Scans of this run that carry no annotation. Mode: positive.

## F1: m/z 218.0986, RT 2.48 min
109.0296 | 0.124; 110.0675 | 0.132; 110.9742 | 1.000; 111.9803 | 0.095; 122.0400 | 0.124; 124.9887 | 0.223; 128.9856 | 0.386; 133.0093 | 0.102; 135.0033 | 0.090; 142.9997 | 0.176; 144.0787 | 0.132; 146.9955 | 0.226; 153.0210 | 0.599; 161.0116 | 0.176; 169.0746 | 0.097; 171.0312 | 0.530; 189.0429 | 0.466; 207.0530 | 0.281

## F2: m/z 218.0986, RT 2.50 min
110.0724 | 0.107; 110.9747 | 1.000; 113.0340 | 0.114; 124.9902 | 0.356; 128.9856 | 0.592; 129.0223 | 0.090; 135.0033 | 0.088; 143.0004 | 0.199; 143.0373 | 0.078; 144.0793 | 0.084; 146.9968 | 0.278; 153.0218 | 0.436; 161.0105 | 0.266; 161.0501 | 0.105; 171.0324 | 0.505; 172.0383 | 0.188; 189.0440 | 0.822; 207.0535 | 0.332

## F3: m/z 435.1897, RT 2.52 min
143.0374 | 0.912; 153.0216 | 0.576; 161.0490 | 0.662; 171.0326 | 1.000; 179.0602 | 0.357; 189.0424 | 0.721; 198.0474 | 0.342; 207.0547 | 0.794; 225.0651 | 0.303; 229.1106 | 0.497; 247.1188 | 0.239; 257.1049 | 0.366; 275.1158 | 0.670; 293.1264 | 0.701; 303.1098 | 0.271; 321.1209 | 0.447; 336.1865 | 0.305; 433.2399 | 0.337

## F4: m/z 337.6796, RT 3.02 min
84.0439 | 0.081; 107.0494 | 0.046; 115.0864 | 0.060; 119.0482 | 0.064; 130.0494 | 0.612; 131.0518 | 0.044; 136.0758 | 0.563; 143.1180 | 0.771; 144.1212 | 0.046; 147.0764 | 0.683; 148.0795 | 0.068; 171.1125 | 0.071; 227.1030 | 0.300; 233.1286 | 0.721; 234.1312 | 0.093; 244.1297 | 1.000; 245.1321 | 0.081; 261.1235 | 0.135

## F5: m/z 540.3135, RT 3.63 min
86.0975 | 0.070; 155.1200 | 0.135; 183.1142 | 0.104; 183.1513 | 0.300; 187.1445 | 0.073; 195.1139 | 0.075; 200.1412 | 0.395; 201.1274 | 0.076; 211.1458 | 0.274; 215.1412 | 1.000; 216.1432 | 0.115; 229.1562 | 0.093; 308.1988 | 0.118; 326.2078 | 0.109; 409.2481 | 0.099; 425.2784 | 0.080; 426.2771 | 0.076; 537.3094 | 0.072

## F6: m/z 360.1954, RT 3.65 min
110.0710 | 0.533; 120.0810 | 1.000; 123.0581 | 0.272; 132.0828 | 0.229; 147.0778 | 0.277; 155.1171 | 0.533; 175.1221 | 0.234; 184.0407 | 0.254; 184.1333 | 0.245; 185.0741 | 0.233; 195.1151 | 0.270; 199.1776 | 0.267; 203.1226 | 0.481; 204.1261 | 0.241; 214.0970 | 0.288; 232.1111 | 0.275; 239.1084 | 0.326; 263.1418 | 0.860

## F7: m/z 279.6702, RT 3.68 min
98.0623 | 0.062; 103.0553 | 0.360; 120.0815 | 1.000; 121.0858 | 0.061; 126.0553 | 0.068; 132.0845 | 0.071; 149.0251 | 0.061; 166.0882 | 0.057; 169.1350 | 0.123; 171.1507 | 0.448; 172.1557 | 0.060; 180.1031 | 0.057; 182.1178 | 0.227; 197.1288 | 0.065; 199.1445 | 0.133; 201.1224 | 0.075; 212.1062 | 0.059; 263.1425 | 0.085

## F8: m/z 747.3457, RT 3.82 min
129.1035 | 0.071; 130.0887 | 0.030; 147.1144 | 0.091; 217.1364 | 0.043; 226.1571 | 0.131; 232.0658 | 0.063; 244.1685 | 1.000; 245.1712 | 0.130; 260.0622 | 0.039; 329.1194 | 0.051; 357.1147 | 0.266; 358.1180 | 0.053; 488.2904 | 0.032; 747.3458 | 0.771

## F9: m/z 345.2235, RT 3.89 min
86.0957 | 0.050; 93.0449 | 0.054; 110.0715 | 1.000; 111.0742 | 0.058; 138.0674 | 0.071; 166.0618 | 0.095; 178.1346 | 0.460; 179.1376 | 0.066; 183.1520 | 0.071; 206.1292 | 0.065; 223.1564 | 0.646; 224.1575 | 0.124; 229.1552 | 0.189; 233.1390 | 0.041; 234.1234 | 0.082; 251.1512 | 0.442; 252.1531 | 0.059; 330.1925 | 0.066

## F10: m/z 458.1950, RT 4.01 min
98.0598 | 0.052; 110.0702 | 0.074; 116.0692 | 0.070; 120.0808 | 0.051; 129.1031 | 0.052; 134.0714 | 0.044; 154.0475 | 0.084; 183.1484 | 0.086; 184.0765 | 0.049; 186.0731 | 0.037; 197.1293 | 0.045; 202.0533 | 0.098; 211.1421 | 0.049; 229.1545 | 1.000; 230.1570 | 0.176; 263.1381 | 0.118; 265.1319 | 0.054; 360.1964 | 0.082

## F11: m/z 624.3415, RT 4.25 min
212.1028 | 0.058; 229.1548 | 0.131; 281.1506 | 0.033; 309.1445 | 0.031; 477.9885 | 0.059; 540.0067 | 0.141; 558.0173 | 0.046; 622.0291 | 1.000

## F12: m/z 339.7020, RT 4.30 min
110.0716 | 0.106; 116.0698 | 0.196; 120.0833 | 0.097; 168.0804 | 0.102; 169.0742 | 0.066; 183.0918 | 0.117; 185.0703 | 0.152; 185.1063 | 0.189; 195.0900 | 0.199; 212.1188 | 1.000; 213.1195 | 0.200; 223.0873 | 0.182; 224.0878 | 0.079; 230.0949 | 0.075; 271.0739 | 0.076; 281.1836 | 0.083; 325.1990 | 0.190; 326.2040 | 0.203

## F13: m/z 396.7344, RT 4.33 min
86.0951 | 0.415; 109.0749 | 0.318; 120.0796 | 0.348; 136.0743 | 0.248; 138.0524 | 0.248; 171.1492 | 0.826; 172.1119 | 0.227; 188.0656 | 0.242; 201.1392 | 0.231; 219.1129 | 0.218; 229.1480 | 0.250; 235.1026 | 0.443; 263.0827 | 0.280; 285.1258 | 0.328; 316.1688 | 0.407; 334.1707 | 1.000; 364.1656 | 0.260; 382.1733 | 0.913

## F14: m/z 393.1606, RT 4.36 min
116.0691 | 0.612; 120.0815 | 0.851; 130.0848 | 0.851; 149.0199 | 0.592; 209.1052 | 0.518; 213.1104 | 0.836; 217.1317 | 0.572; 229.1388 | 0.657; 229.1565 | 0.811; 230.1549 | 0.558; 242.1231 | 0.542; 245.1223 | 0.538; 263.1178 | 0.607; 266.1198 | 0.518; 274.1619 | 0.801; 275.1149 | 0.622; 277.1752 | 0.538; 316.1742 | 1.000

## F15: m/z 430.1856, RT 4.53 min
110.0686 | 0.210; 136.0733 | 0.200; 211.1485 | 0.281; 253.0928 | 0.175; 265.1177 | 0.196; 272.1324 | 0.196; 310.1487 | 0.406; 319.6548 | 0.248; 324.1562 | 0.389; 332.6641 | 0.226; 345.6674 | 0.368; 381.1874 | 0.194; 381.6859 | 0.271; 394.1941 | 1.000; 394.6935 | 0.556; 395.1985 | 0.259; 416.6877 | 0.188; 430.1849 | 0.592

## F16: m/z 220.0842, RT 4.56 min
91.0515 | 0.064; 110.0711 | 0.111; 115.0075 | 0.064; 117.0523 | 0.075; 118.0665 | 0.065; 120.0324 | 0.073; 128.0496 | 0.748; 130.0935 | 0.069; 146.0607 | 1.000; 147.0635 | 0.157; 149.0947 | 0.063; 159.0869 | 0.065; 161.0990 | 0.069; 166.0206 | 0.066; 174.0318 | 0.086; 177.0714 | 0.064; 186.0497 | 0.079; 215.0263 | 0.069

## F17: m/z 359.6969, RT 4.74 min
96.0065 | 0.074; 107.0515 | 0.076; 109.0994 | 0.090; 110.0733 | 0.104; 112.0740 | 0.100; 113.0342 | 0.367; 113.0568 | 0.074; 130.0634 | 0.082; 132.0625 | 0.068; 133.0655 | 0.065; 165.0870 | 0.107; 213.0837 | 0.073; 224.1996 | 0.070; 252.2313 | 0.266; 253.2376 | 0.115; 270.2432 | 1.000; 271.2471 | 0.278; 337.2565 | 0.070

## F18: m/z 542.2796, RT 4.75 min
116.0703 | 0.653; 120.0525 | 0.555; 136.0736 | 0.639; 141.1005 | 0.326; 155.0797 | 1.000; 183.1477 | 0.543; 213.0863 | 0.647; 217.1337 | 0.866; 229.1532 | 0.975; 233.1367 | 0.718; 245.1255 | 0.545; 252.1332 | 0.382; 261.1315 | 0.403; 284.1559 | 0.526; 337.2229 | 0.365; 358.1848 | 0.323; 365.1700 | 0.346; 475.2238 | 0.443

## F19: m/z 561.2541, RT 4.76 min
229.1557 | 0.280; 263.1379 | 0.248; 272.1336 | 0.238; 382.1741 | 0.244; 394.1921 | 0.582; 394.6972 | 0.323; 419.6726 | 0.240; 430.1822 | 0.282; 441.2155 | 0.532; 442.2283 | 0.244; 475.7169 | 0.331; 476.2222 | 0.274; 476.7323 | 0.232; 511.7143 | 0.264; 525.2566 | 0.871; 525.7631 | 0.569; 526.2650 | 0.323; 561.2526 | 1.000

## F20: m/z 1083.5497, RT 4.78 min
227.1009 | 0.089; 312.1501 | 0.113; 337.2216 | 0.141; 365.2218 | 0.088; 473.2702 | 0.141; 476.2281 | 0.077; 609.3525 | 0.141; 610.3391 | 0.099; 719.3474 | 0.076; 720.3391 | 0.100; 761.4026 | 0.087; 824.3889 | 0.082; 839.4266 | 0.115; 874.4092 | 0.120; 985.4758 | 0.106; 1055.5492 | 0.080; 1056.5485 | 0.123; 1083.5480 | 1.000

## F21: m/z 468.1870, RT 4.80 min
95.0128 | 0.474; 116.0695 | 0.326; 172.0981 | 0.333; 173.0944 | 0.186; 197.1314 | 0.166; 212.1254 | 0.233; 213.1261 | 0.247; 229.0719 | 0.264; 231.1225 | 0.443; 233.1886 | 0.203; 257.0659 | 0.509; 258.0553 | 0.269; 269.0647 | 0.157; 283.0742 | 0.179; 325.1261 | 1.000; 326.1295 | 0.367; 347.1359 | 0.209; 468.1885 | 0.700

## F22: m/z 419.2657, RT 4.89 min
214.1203 | 0.689; 215.1242 | 0.087; 227.1245 | 0.035; 228.1360 | 1.000; 229.1404 | 0.145; 232.1305 | 0.051

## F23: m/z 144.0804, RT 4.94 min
45.9170 | 0.118; 90.0443 | 0.331; 91.0530 | 0.175; 96.9718 | 0.127; 102.0437 | 0.317; 103.0504 | 0.109; 115.0552 | 1.000; 115.0821 | 0.101; 116.0599 | 0.284; 117.0587 | 0.983; 118.0630 | 0.162; 126.0461 | 0.129; 128.0479 | 0.164; 129.0441 | 0.105; 130.0554 | 0.192; 131.0889 | 0.110; 142.0667 | 0.302; 144.0782 | 0.744

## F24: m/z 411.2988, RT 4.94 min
105.0695 | 0.265; 106.0723 | 0.030; 122.0959 | 0.355; 123.0991 | 0.044; 205.1326 | 0.031; 206.1535 | 1.000; 207.1574 | 0.140

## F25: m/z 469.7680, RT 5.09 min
110.0705 | 1.000; 129.0628 | 0.398; 144.0663 | 0.714; 179.0926 | 0.461; 193.1080 | 0.421; 197.1039 | 0.678; 225.0976 | 0.871; 255.0972 | 0.577; 266.1239 | 0.324; 271.1375 | 0.493; 280.2247 | 0.501; 325.1627 | 0.404; 335.1450 | 0.377; 337.2446 | 0.444; 353.1570 | 0.490; 370.1801 | 0.392; 426.2058 | 0.375; 453.2229 | 0.358

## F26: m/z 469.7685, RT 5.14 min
110.0708 | 1.000; 144.0652 | 0.154; 150.0663 | 0.124; 155.0926 | 0.159; 179.0928 | 0.142; 197.1017 | 0.300; 225.0977 | 0.328; 255.0976 | 0.165; 266.1253 | 0.122; 270.2407 | 0.158; 271.1393 | 0.216; 272.1235 | 0.202; 280.2272 | 0.392; 309.2506 | 0.163; 325.1613 | 0.289; 353.1566 | 0.349; 370.1822 | 0.191; 391.1717 | 0.166

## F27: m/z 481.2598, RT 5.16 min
107.0844 | 0.120; 123.9492 | 0.102; 129.1028 | 0.127; 157.1038 | 0.119; 158.0811 | 0.155; 159.0932 | 0.085; 172.0964 | 0.117; 188.9147 | 0.085; 198.1335 | 0.106; 233.0927 | 0.098; 250.0171 | 0.088; 254.1029 | 0.102; 265.0498 | 0.138; 285.1246 | 0.087; 322.0560 | 0.091; 348.1560 | 0.099; 448.1953 | 0.127; 481.2622 | 1.000

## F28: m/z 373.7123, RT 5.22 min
84.0811 | 0.032; 97.1023 | 0.032; 98.0583 | 0.065; 110.0748 | 0.048; 111.1131 | 0.037; 112.0728 | 0.036; 113.0338 | 0.270; 126.0922 | 0.036; 132.0658 | 0.050; 156.0661 | 0.040; 199.0887 | 0.033; 248.1223 | 0.032; 254.2471 | 0.085; 280.2637 | 0.118; 281.2671 | 0.087; 298.2734 | 1.000; 299.2784 | 0.186; 300.2779 | 0.060

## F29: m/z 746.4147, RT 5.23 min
110.0730 | 0.065; 233.1325 | 0.055; 298.0298 | 0.040; 298.2039 | 0.054; 298.2737 | 1.000; 299.2776 | 0.232; 300.2752 | 0.046; 371.2896 | 0.048; 376.2669 | 0.040; 453.0387 | 0.050; 473.1121 | 0.049; 503.3315 | 0.122; 504.3229 | 0.069; 505.2191 | 0.039; 540.1867 | 0.041; 615.3582 | 0.702; 616.3596 | 0.213; 746.4150 | 0.040

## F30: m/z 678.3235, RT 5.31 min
116.0691 | 0.248; 129.1028 | 0.069; 183.1487 | 1.000; 184.1511 | 0.125; 211.1439 | 0.725; 212.1468 | 0.201; 229.1536 | 0.197; 240.0401 | 0.140; 241.0425 | 0.094; 258.0511 | 0.400; 259.0526 | 0.104; 325.1290 | 0.857; 326.1317 | 0.241; 326.2055 | 0.303; 327.1367 | 0.071; 353.1245 | 0.638; 354.1252 | 0.098; 450.1734 | 0.177

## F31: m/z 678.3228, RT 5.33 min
116.0693 | 0.128; 172.0993 | 0.053; 183.1502 | 0.672; 184.1559 | 0.093; 211.1437 | 0.632; 212.1465 | 0.103; 229.1544 | 0.154; 240.0383 | 0.080; 258.0469 | 0.396; 325.1283 | 1.000; 326.1336 | 0.117; 326.2041 | 0.174; 327.1362 | 0.079; 353.1228 | 0.566; 354.1263 | 0.159; 450.1739 | 0.090; 477.1415 | 0.057; 621.3135 | 0.070

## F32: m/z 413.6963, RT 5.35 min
96.0065 | 0.133; 96.0446 | 0.066; 113.0339 | 0.401; 120.0792 | 0.056; 172.0902 | 0.054; 188.1476 | 0.059; 194.0195 | 0.057; 212.0307 | 0.057; 239.1084 | 0.066; 243.0993 | 0.051; 254.2464 | 0.084; 280.2614 | 0.219; 281.2639 | 0.110; 298.2729 | 1.000; 299.2776 | 0.177; 300.2865 | 0.110; 312.1942 | 0.053; 341.1720 | 0.051

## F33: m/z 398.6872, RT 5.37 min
98.0947 | 0.058; 113.0102 | 0.056; 115.9590 | 0.126; 120.0856 | 0.073; 130.0826 | 0.091; 140.9966 | 0.072; 202.9705 | 0.064; 226.1168 | 0.066; 233.1893 | 1.000; 234.1961 | 0.132; 235.1689 | 0.071; 268.2616 | 0.094; 282.7797 | 0.056; 285.1110 | 0.063; 310.1253 | 0.062; 330.6922 | 0.057; 351.1470 | 0.059; 396.9484 | 0.058

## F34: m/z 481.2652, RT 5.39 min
123.1140 | 0.106; 146.0592 | 0.148; 159.0343 | 0.091; 161.0960 | 0.157; 188.0712 | 0.347; 189.0756 | 0.096; 237.1984 | 0.087; 248.1140 | 0.115; 254.1023 | 0.121; 264.0927 | 0.087; 265.1306 | 0.091; 266.1350 | 0.097; 321.2360 | 0.087; 324.2034 | 0.089; 398.9113 | 0.088; 439.1757 | 0.097; 479.3063 | 0.094; 481.2606 | 1.000

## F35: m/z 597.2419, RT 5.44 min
97.1027 | 0.059; 109.1003 | 0.032; 129.1051 | 0.034; 155.0113 | 0.291; 173.0200 | 0.035; 211.0383 | 0.049; 211.1470 | 0.034; 234.9785 | 0.062; 247.0551 | 0.030; 254.1029 | 0.044; 269.1432 | 0.034; 271.2265 | 1.000; 272.2296 | 0.198; 273.2321 | 0.044; 290.9971 | 0.039; 407.2120 | 0.081; 469.7802 | 0.033

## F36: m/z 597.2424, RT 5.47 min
85.1014 | 0.044; 89.0615 | 0.046; 98.9815 | 0.052; 100.9943 | 0.042; 121.0889 | 0.059; 155.0078 | 0.194; 165.0284 | 0.046; 172.0989 | 0.041; 174.9956 | 0.041; 211.0352 | 0.048; 255.1316 | 0.042; 260.0927 | 0.042; 271.2257 | 1.000; 271.2742 | 0.048; 272.2313 | 0.123; 273.2299 | 0.044; 323.2093 | 0.044; 414.4401 | 0.042

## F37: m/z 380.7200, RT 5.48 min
84.9603 | 0.126; 105.0678 | 0.117; 113.0349 | 0.319; 185.0668 | 0.129; 204.1210 | 0.109; 228.0730 | 0.124; 266.1298 | 0.109; 268.1350 | 0.113; 275.1671 | 0.118; 276.0647 | 0.107; 280.1273 | 0.120; 294.2778 | 0.151; 307.9624 | 0.109; 308.0217 | 0.121; 312.2900 | 1.000; 313.2909 | 0.241; 314.2101 | 0.133; 364.3974 | 0.109

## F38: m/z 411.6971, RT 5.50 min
81.0695 | 0.147; 111.0431 | 0.140; 113.0346 | 0.292; 121.0839 | 0.153; 135.1141 | 0.162; 160.0582 | 0.121; 187.1702 | 0.121; 211.0978 | 0.115; 213.1200 | 0.131; 224.1985 | 0.179; 238.2207 | 0.125; 253.2333 | 0.118; 263.1316 | 0.131; 266.1254 | 0.147; 271.2247 | 0.178; 294.2780 | 1.000; 295.2794 | 0.206; 318.0887 | 0.125

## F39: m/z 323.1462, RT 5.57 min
159.0845 | 0.091; 167.0134 | 0.093; 185.0720 | 0.151; 186.0101 | 0.118; 215.0288 | 0.129; 227.9857 | 0.195; 229.9997 | 0.132; 245.9966 | 0.174; 248.0113 | 0.118; 260.0118 | 0.402; 260.9880 | 0.107; 261.0169 | 0.121; 278.0215 | 0.753; 290.0229 | 0.436; 301.0978 | 0.098; 308.0311 | 1.000; 309.0363 | 0.119; 323.1453 | 0.510

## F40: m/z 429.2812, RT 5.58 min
87.0415 | 0.049; 95.0844 | 0.052; 102.0920 | 0.060; 103.0583 | 0.064; 133.0646 | 0.100; 139.0772 | 0.056; 141.1077 | 0.059; 172.1033 | 0.049; 177.1030 | 0.060; 205.0337 | 0.049; 239.9465 | 0.049; 255.1571 | 0.052; 273.1660 | 0.054; 289.0822 | 0.056; 292.0538 | 0.051; 387.2376 | 0.201; 388.2355 | 0.055; 429.2817 | 1.000

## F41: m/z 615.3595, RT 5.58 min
109.1007 | 0.146; 123.1184 | 0.073; 129.1029 | 0.066; 130.0578 | 0.070; 197.1904 | 0.165; 209.1184 | 0.063; 215.1965 | 0.097; 220.0848 | 0.120; 254.2476 | 0.064; 271.2256 | 0.556; 272.2293 | 0.089; 280.2626 | 0.093; 289.2327 | 0.148; 298.2736 | 1.000; 299.2762 | 0.178; 503.3244 | 0.114; 613.3352 | 0.155; 615.3553 | 0.337

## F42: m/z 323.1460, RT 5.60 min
98.9739 | 0.213; 109.0994 | 0.143; 191.0435 | 0.128; 215.0362 | 0.156; 219.0173 | 0.126; 227.9841 | 0.184; 228.0537 | 0.153; 230.0004 | 0.225; 237.0239 | 0.147; 245.9952 | 0.277; 248.0075 | 0.234; 260.0092 | 0.710; 278.0193 | 0.746; 290.0219 | 0.553; 308.0318 | 1.000; 309.0293 | 0.129; 311.0611 | 0.134; 323.1451 | 0.673

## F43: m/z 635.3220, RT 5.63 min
122.8561 | 0.040; 175.0850 | 0.039; 181.8912 | 0.039; 183.1453 | 0.040; 219.0563 | 0.039; 228.0490 | 0.038; 251.0251 | 0.039; 326.1544 | 0.107; 330.9941 | 0.044; 349.0043 | 0.051; 368.1521 | 0.040; 395.7375 | 0.040; 461.9970 | 0.069; 478.1146 | 0.038; 534.2322 | 0.043; 569.3887 | 0.043; 571.2258 | 0.038; 635.3246 | 1.000

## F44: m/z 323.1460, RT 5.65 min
152.9943 | 0.147; 186.0109 | 0.157; 201.0200 | 0.217; 207.1023 | 0.155; 215.0339 | 0.261; 227.9857 | 0.207; 230.0009 | 0.331; 245.9978 | 0.435; 248.0078 | 0.243; 251.1260 | 0.223; 260.0103 | 0.901; 260.0477 | 0.144; 278.0242 | 0.818; 290.0194 | 0.683; 308.0323 | 0.765; 309.0364 | 0.174; 321.2357 | 0.155; 323.1439 | 1.000

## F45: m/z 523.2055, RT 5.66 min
95.0824 | 0.066; 143.0101 | 0.078; 155.0118 | 0.102; 182.0838 | 0.180; 206.8764 | 0.063; 214.0718 | 0.089; 225.0254 | 0.073; 234.9776 | 0.090; 246.0276 | 1.000; 247.0270 | 0.193; 247.2087 | 0.068; 248.0260 | 0.129; 271.2270 | 0.908; 272.2292 | 0.227; 309.0132 | 0.074; 347.1403 | 0.075; 363.0362 | 0.079; 407.1397 | 0.080

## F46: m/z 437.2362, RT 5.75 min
93.0676 | 0.110; 113.0821 | 0.124; 118.0674 | 0.110; 120.9489 | 0.105; 133.0558 | 0.121; 147.1266 | 0.138; 171.1228 | 0.112; 172.0984 | 0.127; 190.0172 | 0.119; 211.1423 | 0.143; 230.0922 | 0.105; 244.1739 | 0.127; 254.0563 | 0.113; 278.1147 | 0.124; 300.1325 | 0.118; 317.1715 | 0.122; 328.0875 | 0.113; 437.2347 | 1.000

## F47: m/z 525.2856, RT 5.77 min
130.0871 | 0.065; 134.9541 | 0.067; 172.0946 | 0.182; 186.1109 | 0.078; 209.1901 | 0.074; 227.0055 | 0.060; 228.9784 | 0.058; 247.9906 | 0.066; 269.0223 | 0.075; 271.2282 | 0.083; 272.2301 | 0.107; 288.1364 | 0.058; 295.1751 | 0.098; 331.2074 | 0.070; 344.0325 | 0.064; 389.0906 | 0.062; 407.1436 | 0.106; 525.2853 | 1.000

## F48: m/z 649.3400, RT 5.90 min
235.1304 | 0.026; 249.1135 | 0.041; 266.9301 | 0.024; 298.0631 | 0.024; 299.2596 | 0.053; 316.7521 | 0.026; 333.1514 | 0.032; 334.1673 | 0.024; 335.0408 | 0.042; 349.0045 | 0.088; 363.0516 | 0.032; 382.2283 | 0.027; 448.0305 | 0.025; 461.0790 | 0.030; 487.2876 | 0.037; 526.2452 | 0.026; 593.9138 | 0.024; 649.3394 | 1.000

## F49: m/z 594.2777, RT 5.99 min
95.0843 | 0.057; 155.0092 | 0.162; 173.0180 | 0.125; 234.9760 | 0.205; 243.2285 | 0.072; 256.0881 | 0.037; 267.8336 | 0.037; 291.0023 | 0.088; 292.0058 | 0.039; 299.2579 | 1.000; 300.2604 | 0.196; 309.0137 | 0.092; 327.0240 | 0.065; 355.1449 | 0.043; 357.9939 | 0.036; 370.0649 | 0.051; 437.1927 | 0.100; 594.2749 | 0.075

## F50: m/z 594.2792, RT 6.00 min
112.0761 | 0.080; 155.0101 | 0.222; 178.9595 | 0.071; 194.1193 | 0.070; 211.0227 | 0.082; 234.9781 | 0.133; 253.9994 | 0.067; 282.9160 | 0.075; 291.0036 | 0.212; 299.2567 | 1.000; 300.2604 | 0.184; 305.0392 | 0.079; 313.2031 | 0.097; 379.2205 | 0.089; 391.0617 | 0.067; 433.1729 | 0.068; 471.1943 | 0.067; 576.2637 | 0.112

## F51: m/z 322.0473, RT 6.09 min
140.0024 | 0.143; 167.0596 | 0.165; 186.0049 | 0.217; 211.1469 | 0.112; 213.9679 | 0.120; 215.9840 | 0.180; 227.9826 | 0.243; 245.9939 | 0.156; 248.0102 | 0.273; 260.0131 | 0.283; 260.9966 | 0.115; 278.0215 | 0.708; 279.0213 | 0.146; 280.1464 | 0.124; 290.0213 | 0.447; 308.0304 | 1.000; 309.0330 | 0.306; 322.0479 | 0.594

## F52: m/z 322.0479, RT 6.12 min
95.0882 | 0.126; 130.0827 | 0.121; 153.9778 | 0.182; 183.0071 | 0.159; 186.0035 | 0.151; 201.0161 | 0.136; 215.0330 | 0.239; 227.9872 | 0.273; 230.0004 | 0.135; 245.9927 | 0.467; 248.0118 | 0.250; 260.0121 | 0.755; 262.1324 | 0.117; 265.1757 | 0.252; 278.0229 | 0.544; 290.0210 | 1.000; 308.0336 | 0.788; 322.0475 | 0.470

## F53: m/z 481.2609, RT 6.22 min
81.0701 | 0.121; 102.0920 | 0.103; 123.1163 | 0.103; 133.0719 | 0.104; 172.1005 | 0.186; 176.9902 | 0.253; 195.0011 | 0.407; 254.0995 | 0.302; 285.1564 | 0.107; 285.2422 | 0.190; 315.1939 | 0.125; 324.1140 | 0.104; 334.1063 | 0.109; 337.1024 | 0.142; 373.1310 | 0.110; 439.8926 | 0.113; 479.2378 | 0.332; 481.2620 | 1.000

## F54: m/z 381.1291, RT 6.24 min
151.0674 | 0.070; 160.0262 | 0.066; 173.9664 | 0.067; 181.0987 | 0.065; 194.0529 | 0.072; 195.0399 | 0.069; 203.0207 | 0.116; 219.1767 | 0.064; 233.0867 | 0.067; 255.9070 | 0.065; 269.9820 | 0.073; 272.9952 | 0.079; 285.1162 | 0.067; 315.0705 | 0.085; 315.1481 | 0.070; 343.1302 | 0.067; 379.2458 | 0.090; 381.1299 | 1.000

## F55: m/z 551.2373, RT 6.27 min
95.0864 | 0.034; 98.9840 | 0.066; 111.1156 | 0.043; 123.1160 | 0.048; 137.0004 | 0.038; 137.1320 | 0.045; 155.0086 | 0.190; 173.0183 | 0.049; 216.9640 | 0.123; 217.0131 | 0.032; 229.1522 | 0.039; 234.9780 | 0.137; 244.9481 | 0.039; 279.1602 | 0.042; 291.0047 | 0.093; 299.2572 | 1.000; 300.2603 | 0.261; 301.2647 | 0.073

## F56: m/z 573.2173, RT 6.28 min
107.0906 | 0.118; 176.9899 | 0.273; 195.0025 | 0.444; 200.9273 | 0.116; 203.1198 | 0.116; 256.9582 | 0.353; 274.9686 | 0.852; 280.0190 | 0.129; 299.2590 | 1.000; 300.2635 | 0.202; 349.0087 | 0.241; 350.0180 | 0.122; 350.1216 | 0.119; 401.2081 | 0.165; 419.2162 | 0.126; 555.2065 | 0.199; 570.3148 | 0.134; 573.2162 | 0.727

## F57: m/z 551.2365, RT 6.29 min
95.0861 | 0.060; 98.9828 | 0.062; 123.1191 | 0.039; 137.0011 | 0.031; 155.0112 | 0.180; 173.0184 | 0.086; 216.9662 | 0.054; 234.9753 | 0.168; 291.0013 | 0.100; 299.2576 | 1.000; 300.2620 | 0.204; 301.2624 | 0.032; 309.0143 | 0.057

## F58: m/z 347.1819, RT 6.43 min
107.0824 | 0.144; 109.1057 | 0.122; 116.0031 | 0.118; 120.0791 | 0.142; 126.0316 | 0.148; 136.9359 | 0.140; 151.0381 | 0.127; 171.1230 | 0.127; 195.0233 | 0.120; 219.8953 | 0.138; 251.0177 | 0.131; 262.1228 | 0.124; 271.1329 | 0.161; 286.1426 | 0.175; 291.1221 | 0.231; 292.1182 | 0.136; 345.1288 | 0.146; 347.1818 | 1.000

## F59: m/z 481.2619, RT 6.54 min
87.0441 | 0.079; 96.9955 | 0.078; 129.1030 | 0.067; 155.0193 | 0.078; 172.0974 | 0.094; 182.1677 | 0.071; 240.0822 | 0.068; 250.1117 | 0.073; 251.9762 | 0.083; 254.0938 | 0.119; 298.1596 | 0.074; 317.1311 | 0.069; 325.1110 | 0.070; 341.0679 | 0.070; 343.1322 | 0.075; 362.8740 | 0.073; 395.1379 | 0.079; 481.2637 | 1.000

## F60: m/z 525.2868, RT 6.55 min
91.0537 | 0.088; 145.1194 | 0.073; 152.1444 | 0.071; 157.1052 | 0.072; 169.1267 | 0.084; 172.0950 | 0.106; 176.9868 | 0.082; 201.9657 | 0.072; 226.9370 | 0.079; 233.0899 | 0.085; 240.0872 | 0.117; 271.2208 | 0.103; 279.1551 | 0.072; 289.0453 | 0.078; 313.0733 | 0.077; 314.1761 | 0.106; 521.2372 | 0.083; 525.2873 | 1.000

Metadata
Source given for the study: environmental samples
Acquired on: maXis
Preparation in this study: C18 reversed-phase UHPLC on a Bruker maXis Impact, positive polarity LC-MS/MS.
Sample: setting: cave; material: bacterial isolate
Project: Cave Bacteria Metabolic Profiling
Keywords: Cave Bacteria
Repository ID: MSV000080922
